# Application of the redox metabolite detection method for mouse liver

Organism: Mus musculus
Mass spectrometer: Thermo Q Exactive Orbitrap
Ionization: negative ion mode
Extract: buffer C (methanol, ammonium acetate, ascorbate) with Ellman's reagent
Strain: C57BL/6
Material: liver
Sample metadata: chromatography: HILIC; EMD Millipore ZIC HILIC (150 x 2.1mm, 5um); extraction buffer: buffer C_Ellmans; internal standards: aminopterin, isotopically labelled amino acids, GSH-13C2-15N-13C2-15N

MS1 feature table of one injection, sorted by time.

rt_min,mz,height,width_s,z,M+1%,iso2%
10.02,286.060,1.4e5,6,-,-,-
10.02,259.977,1.4e5,5,-,-,-
10.02,290.968,1.1e5,14,-,-,-
10.02,347.060,1.1e5,16,-,-,-
10.02,466.003,8.9e4,13,-,-,-
10.02,216.135,7.4e4,11,-,-,-
10.02,413.075,6.6e4,4,-,-,-
10.02,220.147,5.8e4,12,-,-,-
10.02,624.987,5.1e4,7,-,-,-
10.02,587.997,4.3e4,4,-,-,-
10.02,150.002,4.2e4,122,-,-,-
10.02,408.060,3.9e4,3,-,-,-
10.02,233.191,3.4e4,9,-,-,-
10.02,124.994,3.3e4,28,-,-,-
10.04,689.042,3.9e4,8,-,-,-
10.04,620.021,3.9e4,8,-,-,-
10.06,245.971,2.6e5,17,-,-,-
10.06,162.958,1.2e5,203,-,-,-
10.06,341.005,1.0e5,8,-,-,-
10.06,553.048,9.4e4,9,-,-,-
10.06,247.049,7.5e4,14,-,-,-
10.06,337.056,7.3e4,10,-,-,-
10.06,421.039,7.3e4,12,-,-,-
10.06,517.024,7.2e4,8,-,-,-
10.06,719.005,6.7e4,15,-,-,-
10.06,448.005,6.1e4,19,-,-,-
10.06,323.049,5.5e4,5,-,-,-
10.06,385.016,5.4e4,10,-,-,-
10.06,439.050,3.2e4,11,-,-,-
10.06,555.011,3.2e4,7,-,-,-
10.08,408.047,2.6e5,17,-,-,-
10.10,73.030,3.9e5,20,-,-,-
10.10,192.023,3.5e5,31,1,22,-
10.10,280.023,2.9e5,12,-,-,-
10.10,390.037,1.7e5,17,-,-,-
10.10,426.057,1.2e5,15,-,-,-
10.10,230.022,7.1e4,14,-,-,-
10.10,365.052,5.1e4,19,-,-,-
10.10,112.012,4.7e4,20,-,-,-
10.10,420.072,3.6e4,14,-,-,-
